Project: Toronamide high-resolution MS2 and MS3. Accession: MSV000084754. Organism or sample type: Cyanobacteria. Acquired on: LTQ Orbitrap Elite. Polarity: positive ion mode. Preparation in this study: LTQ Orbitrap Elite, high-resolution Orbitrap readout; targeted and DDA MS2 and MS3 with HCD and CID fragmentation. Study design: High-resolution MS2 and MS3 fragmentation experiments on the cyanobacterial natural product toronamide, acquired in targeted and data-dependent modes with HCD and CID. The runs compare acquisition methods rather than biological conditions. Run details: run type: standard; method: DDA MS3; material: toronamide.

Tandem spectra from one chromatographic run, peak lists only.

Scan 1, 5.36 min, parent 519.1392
# ABUNDANT
299.0620 503.1083
# LESS ABUNDANT
281.0518 283.0295 359.0279 415.0377
# LOW ABUNDANCE
239.0951 298.9975 359.9012 389.1066

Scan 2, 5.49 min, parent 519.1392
# ABUNDANT
299.0616 503.1071
# LESS ABUNDANT
281.0505 415.0342
# LOW ABUNDANCE
283.0286 359.0258 422.7783 428.3138

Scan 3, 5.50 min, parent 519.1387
# ABUNDANT
299.0619 503.1073
# LESS ABUNDANT
281.0499 359.0274 415.0355
# LOW ABUNDANCE
222.0566 283.0297 317.9837 412.6584 474.7183

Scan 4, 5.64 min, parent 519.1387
# ABUNDANT
299.0614 503.1075
# LESS ABUNDANT
281.0506 283.0311 359.0293 415.0349
# LOW ABUNDANCE
298.9183 422.1747 429.4173 455.9100

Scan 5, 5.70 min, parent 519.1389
# ABUNDANT
299.0616 503.1067
# LESS ABUNDANT
281.0507 359.0285 415.0361
# LOW ABUNDANCE
283.0298 382.1558 402.1414 408.3704 449.3619

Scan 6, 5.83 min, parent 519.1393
# ABUNDANT
299.0616 503.1074
# LESS ABUNDANT
281.0509 415.0374
# LOW ABUNDANCE
191.2198 239.0956 283.0310 357.2382 363.4500 387.0792

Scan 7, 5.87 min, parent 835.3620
# ABUNDANT
393.1586 651.2050 722.2784
# LESS ABUNDANT
279.0812 415.2169 540.2288 750.2736 807.3670 817.3505
# LOW ABUNDANCE
732.2755

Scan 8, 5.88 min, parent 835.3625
# ABUNDANT
393.1596 651.2071 722.2785 807.3673
# LESS ABUNDANT
279.0792 540.2281 738.3082 750.2682 817.3471
# LOW ABUNDANCE
415.2169

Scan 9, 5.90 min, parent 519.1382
# ABUNDANT
299.0617 503.1074
# LESS ABUNDANT
281.0511 359.0313 415.0343
# LOW ABUNDANCE
196.9507 258.1590 341.1306 365.9492 376.1502

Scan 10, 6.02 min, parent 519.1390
# ABUNDANT
299.0618 503.1067
# LESS ABUNDANT
281.0503 359.0272 415.0362
# LOW ABUNDANCE
157.9916 251.0648 283.0302 300.2128 477.5432

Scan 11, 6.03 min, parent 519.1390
# ABUNDANT
299.0617 503.1083
# LESS ABUNDANT
239.0944 281.0501 359.0294 415.0360
# LOW ABUNDANCE
275.0775 283.0305 291.3059 423.4011

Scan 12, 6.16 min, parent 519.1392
# ABUNDANT
299.0614 503.1073
# LESS ABUNDANT
281.0511 415.0353
# LOW ABUNDANCE
239.0945 269.0327 283.0303 359.0280 359.4121 386.8042

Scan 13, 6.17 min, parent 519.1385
# ABUNDANT
299.0619 503.1075
# LESS ABUNDANT
281.0498 359.0273 415.0373
# LOW ABUNDANCE
164.0109 181.9424 331.2177 362.8501 414.0070

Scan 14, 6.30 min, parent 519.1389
# ABUNDANT
299.0616 503.1073
# LESS ABUNDANT
281.0501 415.0370
# LOW ABUNDANCE
239.0966 283.0323 326.9695 343.9549 345.6651 359.0266

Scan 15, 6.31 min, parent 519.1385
# ABUNDANT
299.0616 503.1075
# LESS ABUNDANT
281.0505 415.0342
# LOW ABUNDANCE
151.0522 196.8286 239.0940 359.0264 399.4115 421.0908

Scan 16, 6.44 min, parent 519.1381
# ABUNDANT
299.0618 503.1071
# LESS ABUNDANT
281.0498 359.0263 415.0378
# LOW ABUNDANCE
233.8078 239.0957 278.7621 313.1911 347.2079

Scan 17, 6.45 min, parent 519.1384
# ABUNDANT
299.0620 503.1082
# LESS ABUNDANT
281.0512 359.0268 415.0396
# LOW ABUNDANCE
164.2124 234.8711 425.7892 485.0933

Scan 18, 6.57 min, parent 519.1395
# ABUNDANT
299.0620 503.1079
# LESS ABUNDANT
281.0524 415.0359
# LOW ABUNDANCE
239.0956 283.0299 324.3606 359.0269 500.7892

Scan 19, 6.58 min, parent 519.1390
# ABUNDANT
299.0620 503.1072
# LESS ABUNDANT
239.0960 281.0501 359.0290 415.0372
# LOW ABUNDANCE
283.0309 286.1158 332.2169 499.2082

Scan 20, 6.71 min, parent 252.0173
# ABUNDANT
228.0229 229.0015 229.0201
# LESS ABUNDANT
227.0219 230.0012 230.9985 233.1545 240.9458 242.9261 247.0132

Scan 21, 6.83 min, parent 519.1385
# ABUNDANT
299.0619 503.1077
# LESS ABUNDANT
281.0497 283.0310 359.0291 415.0381
# LOW ABUNDANCE
165.9507 239.0953 342.8516 361.0784

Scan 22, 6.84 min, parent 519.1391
# ABUNDANT
299.0618 503.1080
# LESS ABUNDANT
281.0506 359.0259 415.0360
# LOW ABUNDANCE
223.8961 267.2176 283.0287 391.6597 506.4907

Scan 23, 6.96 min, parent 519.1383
# ABUNDANT
299.0617 503.1075
# LESS ABUNDANT
281.0523 359.0284 415.0364
# LOW ABUNDANCE
146.0538 180.1678 198.2317 307.9453 318.8650

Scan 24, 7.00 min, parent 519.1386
# ABUNDANT
299.0616 503.1065
# LESS ABUNDANT
281.0497 359.0275 415.0368
# LOW ABUNDANCE
239.0959 283.0320 367.3986 461.6546 511.1249

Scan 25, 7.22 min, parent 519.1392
# ABUNDANT
299.0614 503.1073
# LESS ABUNDANT
281.0512 283.0309 359.0269 415.0389
# LOW ABUNDANCE
208.8132 209.8946 239.0953 424.1231

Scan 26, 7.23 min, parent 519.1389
# ABUNDANT
299.0618 503.1074
# LESS ABUNDANT
281.0512 359.0286 415.0381
# LOW ABUNDANCE
271.1795 283.0297 313.9550 393.3872 399.8087

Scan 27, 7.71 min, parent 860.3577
# ABUNDANT
392.1747 441.1952 832.3622 833.3661
# LESS ABUNDANT
278.0955 279.0782 393.1778 442.1997 834.3663 843.3489

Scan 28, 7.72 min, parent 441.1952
# ABUNDANT
168.0477 322.1219 340.1325
# LESS ABUNDANT
211.1438 266.0591 423.1846 441.1957
# LOW ABUNDANCE
155.0814 184.0431 285.1061

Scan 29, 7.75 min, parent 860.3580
# ABUNDANT
392.1747 441.1952 442.1999 832.3618 833.3615
# LESS ABUNDANT
278.0955 279.0788 393.1670 834.3607 843.3425

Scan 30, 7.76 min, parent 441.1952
# ABUNDANT
168.0477 322.1217 340.1320
# LESS ABUNDANT
184.0441 211.1438 266.0582 423.1850 441.1939
# LOW ABUNDANCE
155.0823 267.0961

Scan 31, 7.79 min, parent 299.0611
# ABUNDANT
280.2624 281.2455 282.0518 283.0478
# LESS ABUNDANT
72.0091 90.0434 103.0783 120.0348 162.1053 245.7288

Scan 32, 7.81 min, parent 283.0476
# ABUNDANT
268.9969 283.0478
# LESS ABUNDANT
160.0317 161.8168 222.0900

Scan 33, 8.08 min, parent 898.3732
# ABUNDANT
871.3817 872.3813 873.3817
# LESS ABUNDANT
870.3784 874.3782
# LOW ABUNDANCE
542.2618 543.2621 544.2668 776.3307 802.3056

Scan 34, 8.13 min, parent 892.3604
# ABUNDANT
563.2412 892.3602
# LESS ABUNDANT
324.1151 381.0982 466.1859 561.2255 564.2405
# LOW ABUNDANCE
534.2513 764.0428 849.3075

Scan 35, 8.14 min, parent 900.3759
# ABUNDANT
870.3796 871.3824 872.3816
# LESS ABUNDANT
427.1801 541.2596 542.2627 569.2545 570.2576 774.3301 873.3820

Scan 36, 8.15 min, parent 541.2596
# ABUNDANT
70.0650 360.1015 427.1804
# LOW ABUNDANCE
91.0789 292.0377 343.0851 359.1181 371.1172 377.1279 389.7171

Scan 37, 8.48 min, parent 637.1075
# ABUNDANT
619.0978 620.0983 621.0961
# LESS ABUNDANT
622.0963

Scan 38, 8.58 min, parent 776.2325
# ABUNDANT
299.0617 355.0698 359.0284 371.1010 429.0885 445.1220 503.1071 741.1976
# LESS ABUNDANT
268.9782 281.0508

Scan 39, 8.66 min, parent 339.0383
# ABUNDANT
339.0383
# LESS ABUNDANT
323.0063
# LOW ABUNDANCE
103.8732 114.0730 125.8737 194.0301 264.1087 273.0380 275.8136 300.9067

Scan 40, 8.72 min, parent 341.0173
# ABUNDANT
114.0733 324.9861 341.0171
# LOW ABUNDANCE
105.0736 109.0679 129.9838 133.1038 142.0717 236.0478 309.9616

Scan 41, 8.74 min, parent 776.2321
# ABUNDANT
299.0614 355.0698 359.0279 371.1006 429.0880 445.1202 503.1073
# LESS ABUNDANT
268.9790 281.0503 741.1931

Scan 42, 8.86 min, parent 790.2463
# ABUNDANT
772.8577 773.8593 774.8553
# LESS ABUNDANT
299.0613 355.0677 359.0263 429.0872 503.1080 640.8502 642.8470

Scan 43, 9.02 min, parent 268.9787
# ABUNDANT
268.9771
# LOW ABUNDANCE
67.8861 83.0966 147.1098 156.0969 163.2059 188.0038 191.0280 255.9528 257.1721

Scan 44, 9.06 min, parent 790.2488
# ABUNDANT
299.0620 355.0697 359.0286 371.1014 429.0882 503.1071 755.2101
# LESS ABUNDANT
281.0493 415.0369 445.1191

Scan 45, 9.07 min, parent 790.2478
# ABUNDANT
299.0616 355.0700 359.0281 371.1010 429.0890 445.1175 503.1073 755.2106
# LESS ABUNDANT
415.0326 741.1865

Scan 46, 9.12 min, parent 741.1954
# ABUNDANT
299.0614 359.0287 429.0881 503.1074
# LESS ABUNDANT
266.9999 281.0510 283.0309 344.9774 355.0715 415.0358

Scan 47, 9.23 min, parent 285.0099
# ABUNDANT
268.9785 285.0100
# LESS ABUNDANT
267.0008
# LOW ABUNDANCE
148.1142 218.9834 257.0841 261.1508

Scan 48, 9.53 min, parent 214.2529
# ABUNDANT
214.2529
# LESS ABUNDANT
177.0278 177.1554

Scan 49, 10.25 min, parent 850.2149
# ABUNDANT
355.0701 359.0287 475.0040 519.1024 563.0743 564.0748 802.1632
# LESS ABUNDANT
415.0372 418.9954 593.1224

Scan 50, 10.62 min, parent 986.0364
# ABUNDANT
480.5141 481.5174 506.5298 507.5330
# LESS ABUNDANT
482.5203 508.5392

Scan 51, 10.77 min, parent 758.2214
# ABUNDANT
299.0618 344.9763 359.0283 415.0364 429.0887 503.1076
# LESS ABUNDANT
266.9992 281.0508 283.0302 300.0623

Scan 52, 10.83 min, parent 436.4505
# ABUNDANT
198.2221 436.4529
# LESS ABUNDANT
124.9510 138.0765 244.1488 256.2645 316.0178

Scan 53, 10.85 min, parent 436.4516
# ABUNDANT
198.2215 436.4505
# LESS ABUNDANT
111.9980 182.1043 256.2648 279.1645 285.7450 321.8654 324.9630 393.1946

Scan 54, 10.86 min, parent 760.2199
# ABUNDANT
299.0620 300.0623 359.0287 360.0291 415.0368 429.0890 430.0899 503.1080 504.1088
# LESS ABUNDANT
505.1064

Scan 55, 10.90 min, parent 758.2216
# ABUNDANT
299.0621 344.9768 359.0287 415.0371 429.0892 503.1083
# LESS ABUNDANT
266.9996 281.0510 300.0627 504.1090

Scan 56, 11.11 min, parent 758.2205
# ABUNDANT
299.0620 359.0287 415.0372 429.0887 503.1070
# LESS ABUNDANT
266.9996 281.0503 283.0290 344.9751 355.0696

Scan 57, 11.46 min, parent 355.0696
# ABUNDANT
91.0572 268.9790 285.0095 303.0212
# LESS ABUNDANT
73.0470 114.0732 193.8929 232.0363 286.9896 355.0719

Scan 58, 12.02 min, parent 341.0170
# ABUNDANT
114.0732 324.9864 341.0165
# LOW ABUNDANCE
133.1036 145.9652 152.0190 161.0715 163.7955 188.2367 238.2384

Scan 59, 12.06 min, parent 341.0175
# ABUNDANT
114.0732 324.9860 341.0161
# LOW ABUNDANCE
109.0676 148.1493 164.1644 263.2427 286.7271 304.7657

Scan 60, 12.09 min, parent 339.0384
# ABUNDANT
339.0383
# LESS ABUNDANT
114.0731 323.0076
# LOW ABUNDANCE
149.9170 171.0563 179.1009

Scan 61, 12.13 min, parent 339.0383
# ABUNDANT
339.0389
# LESS ABUNDANT
114.0735 323.0083
# LOW ABUNDANCE
183.9167 242.1704
